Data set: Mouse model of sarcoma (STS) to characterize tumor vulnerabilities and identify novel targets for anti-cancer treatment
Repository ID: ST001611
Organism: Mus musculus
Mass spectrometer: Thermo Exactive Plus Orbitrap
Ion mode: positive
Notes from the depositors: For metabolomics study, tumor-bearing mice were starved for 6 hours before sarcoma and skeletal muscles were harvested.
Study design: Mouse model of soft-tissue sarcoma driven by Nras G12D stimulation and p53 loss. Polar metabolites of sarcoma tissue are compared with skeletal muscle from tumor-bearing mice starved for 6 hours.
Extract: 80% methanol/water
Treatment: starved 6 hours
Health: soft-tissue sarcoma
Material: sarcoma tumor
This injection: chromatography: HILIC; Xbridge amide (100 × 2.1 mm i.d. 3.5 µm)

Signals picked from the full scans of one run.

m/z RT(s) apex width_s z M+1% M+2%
171.149 88 7.7e5 8 - - -
134.060 91 9.4e5 6 1 9 -
295.227 102 6.7e5 6 1 20 -
299.259 102 5.9e5 6 1 18 -
279.232 103 2.2e6 6 1 19 -
421.318 103 2.1e6 10 1 23 -
277.217 103 7.2e5 9 1 20 -
288.106 104 1.9e6 8 1 17 4
316.137 104 8.9e5 8 1 22 -
393.286 106 2.0e7 8 1 23 3
376.260 106 1.0e7 8 1 21 2
206.067 106 3.8e6 8 1 9 9
215.158 106 3.2e6 8 1 11 4
272.201 106 1.8e6 9 1 21 -
246.098 106 1.0e6 8 1 10 8
167.994 106 9.5e5 7 - - -
149.024 106 9.3e5 9 1 9 -
307.217 106 7.8e5 8 1 32 -
174.128 107 2.7e7 9 1 13 1
387.181 107 2.7e7 7 1 24 3
187.127 107 2.6e7 7 1 10 5
404.207 107 1.3e7 7 1 24 11
300.160 107 9.7e6 8 1 18 2
105.070 107 3.2e6 7 1 7 -
432.238 107 3.2e6 7 1 23 4
267.123 107 2.8e6 7 1 16 -
88.022 107 2.6e6 8 1 3 4
232.170 107 2.5e6 8 1 16 -
121.065 107 1.4e6 7 1 9 -
116.053 107 1.3e6 8 - - -
306.280 107 1.1e6 8 1 19 -
360.327 107 8.8e5 7 1 24 -
218.067 107 7.6e5 8 - - -
91.054 107 7.5e5 9 - - -
405.290 107 7.5e5 9 1 24 -
119.049 107 6.7e5 8 - - -
241.174 107 6.5e5 9 1 17 15
202.123 107 6.4e5 7 - - -
348.290 107 5.9e5 8 1 23 -
270.186 107 5.3e5 8 1 22 -
331.217 108 1.9e7 8 1 24 3
225.196 108 1.5e7 7 1 13 1
229.137 108 6.1e6 7 1 12 4
278.248 108 4.7e6 7 1 20 -
296.259 108 4.3e6 7 1 20 -
178.036 108 2.9e6 7 1 7 9
347.248 108 2.3e6 8 1 26 -
294.243 108 1.5e6 8 1 19 -
220.046 108 6.9e5 7 - - -
203.122 108 6.5e5 8 - - -
312.254 108 6.4e5 7 1 22 19
233.111 108 5.9e5 7 - - -
276.233 108 5.5e5 8 1 25 -
199.181 109 7.8e6 7 1 12 -
298.275 109 1.5e6 8 1 19 -
254.248 109 1.0e6 7 1 16 -
243.128 109 8.6e5 7 - - -
228.232 109 7.9e5 8 1 15 -
256.170 109 6.4e5 7 1 22 -
280.264 110 1.7e7 9 1 20 2
371.249 110 2.7e6 11 1 28 -
179.064 110 1.9e6 5 1 8 -
221.075 110 1.8e6 11 1 14 -
263.237 110 1.6e6 9 1 20 -
175.090 110 7.1e5 7 - - -
504.338 110 6.9e5 17 1 40 -
306.243 110 6.3e5 12 1 25 -
387.280 110 6.3e5 22 1 27 -
130.032 110 5.5e5 9 - - -
171.149 112 3.2e7 10 1 10 -
213.160 113 1.6e7 10 1 11 -
533.327 114 5.3e5 6 1 30 -
163.039 115 9.3e5 19 - - -
440.316 115 9.3e5 16 1 34 -
157.134 115 8.8e5 18 1 10 -
258.149 116 1.1e6 19 1 18 -
165.051 116 9.5e5 8 1 11 15
118.086 118 3.7e6 24 1 5 2
98.975 118 2.3e6 10 1 6 -
140.002 118 1.5e6 10 1 11 -
124.025 118 1.4e6 10 1 14 -
142.035 118 1.2e6 10 1 13 15
101.071 118 6.1e5 22 - - -
316.212 119 9.4e5 19 - - -
320.259 119 8.2e5 18 1 20 -
194.118 119 6.4e5 26 - - -
300.290 121 2.0e7 18 1 19 2
256.264 121 6.4e6 14 1 17 1
282.279 122 4.4e7 13 1 20 2
563.552 122 2.8e6 11 1 38 7
350.305 122 1.1e6 22 1 22 -
304.261 122 8.2e5 10 1 18 -
537.536 122 6.9e5 12 1 38 7
398.306 122 5.6e5 13 1 26 -
265.253 124 7.6e5 12 1 18 -
308.295 125 2.7e6 12 1 22 2
220.118 128 1.3e6 21 1 8 -
239.149 128 7.8e5 16 1 12 -
326.306 131 2.0e6 20 1 21 19
123.055 134 1.4e7 10 1 6 -
328.321 136 5.9e7 13 1 22 2
362.342 136 3.1e6 12 1 25 3
352.321 136 1.1e6 12 1 22 3
425.374 136 7.8e5 10 1 29 3
655.635 136 6.2e5 8 1 42 11
284.295 137 1.3e7 11 1 20 2
310.311 139 1.1e7 11 1 21 2
359.316 142 6.3e5 10 1 21 -
338.342 146 7.2e6 12 1 24 3
356.353 148 9.8e5 10 1 23 2
101.060 149 2.9e6 6 - - -
112.896 149 9.2e5 18 - - -
364.358 150 2.8e6 13 1 25 3
371.316 151 8.9e7 14 1 24 3
388.342 151 1.3e7 12 1 24 3
129.055 151 3.2e6 13 1 6 1
111.044 151 1.9e6 12 1 6 -
83.049 151 1.8e6 12 1 5 -
416.374 151 1.6e6 18 1 29 4
259.191 152 4.8e6 14 1 15 1
393.298 152 2.6e6 12 1 24 4
409.272 152 2.5e6 12 1 23 6
147.065 152 1.3e6 14 1 7 -
241.180 152 1.2e6 13 1 13 -
354.337 152 8.7e5 12 1 22 3
114.066 152 6.4e5 104 1 5 -
453.405 157 6.4e5 7 1 31 5
426.358 161 4.2e7 6 1 27 -
424.342 161 3.1e7 6 1 26 -
428.374 161 6.4e6 6 1 28 5
452.374 161 2.0e6 5 1 28 -
454.390 161 1.6e6 6 1 33 -
143.118 161 1.5e6 5 - - -
448.342 161 1.0e6 5 1 26 -
137.071 161 1.0e6 5 - - -
114.091 161 7.5e5 5 - - -
100.076 161 7.0e5 5 - - -
117.102 161 7.0e5 5 - - -
450.358 161 6.1e5 5 - - -
205.170 161 5.5e5 5 - - -
400.342 162 3.4e7 6 1 24 3
398.327 162 1.3e7 5 1 26 -
89.071 162 2.3e6 5 - - -
422.327 162 2.0e6 6 1 31 -
243.183 162 1.9e6 11 2 27 -
627.535 162 1.2e6 7 1 42 12
131.082 162 9.8e5 6 1 8 17
836.544 162 9.2e5 6 1 49 25
88.076 162 9.1e5 11 1 4 -
384.772 162 7.0e5 6 2 56 -
80.049 162 5.2e5 3 - - -
123.055 163 2.1e8 6 1 0 -
124.059 163 1.4e7 6 1 2 -
239.149 163 4.4e6 6 1 10 1
396.311 163 4.4e6 6 1 26 -
195.123 163 1.0e6 7 1 10 -
372.310 164 8.5e6 6 1 24 3
312.326 164 2.8e6 17 1 20 2
300.202 164 2.0e6 7 1 14 -
283.175 164 1.8e6 6 1 11 -
256.176 164 8.7e5 6 - - -
173.075 164 5.9e5 6 - - -
568.340 165 2.9e6 10 1 33 -
344.228 165 9.8e5 7 1 15 -
370.295 167 5.6e6 7 1 20 -
544.340 167 3.5e6 11 1 30 -
298.097 167 9.9e5 6 1 10 -
368.280 169 2.0e6 6 1 21 -
480.345 169 1.3e6 7 1 27 5
372.319 169 5.8e5 8 1 9 -
526.293 170 2.2e6 7 1 28 -
520.340 171 9.0e6 13 1 29 -
464.314 171 1.3e6 7 1 23 -
466.330 171 1.1e6 8 1 25 5
502.293 171 6.0e5 6 1 28 -
184.074 173 8.9e5 17 1 5 -
344.280 174 3.8e6 6 1 20 2
438.298 174 3.4e6 6 1 21 3
524.371 175 4.4e7 9 1 29 5
522.356 175 6.6e6 11 1 28 -
546.355 175 7.3e5 9 1 28 -
442.353 177 2.1e6 7 1 30 -
342.264 177 9.5e5 8 1 21 -
510.356 177 8.0e5 8 1 30 6
496.340 180 6.3e7 8 1 27 4
104.107 181 7.1e5 21 1 5 -
440.337 182 1.5e6 7 1 30 -
494.325 182 1.3e6 7 1 26 -
518.322 182 1.2e6 8 1 26 -
508.376 182 5.3e5 9 1 28 -
482.325 183 3.5e6 8 1 25 4
480.309 183 6.2e5 7 1 28 -
366.373 184 2.8e6 19 1 25 3
482.361 184 1.4e6 8 1 25 4
416.337 184 1.3e6 8 1 25 4
136.039 184 9.5e5 8 1 7 -
153.066 186 4.1e6 10 1 8 1
258.149 186 1.5e6 13 1 16 2
118.086 186 1.5e6 71 - - -
154.050 186 1.0e6 9 1 8 -
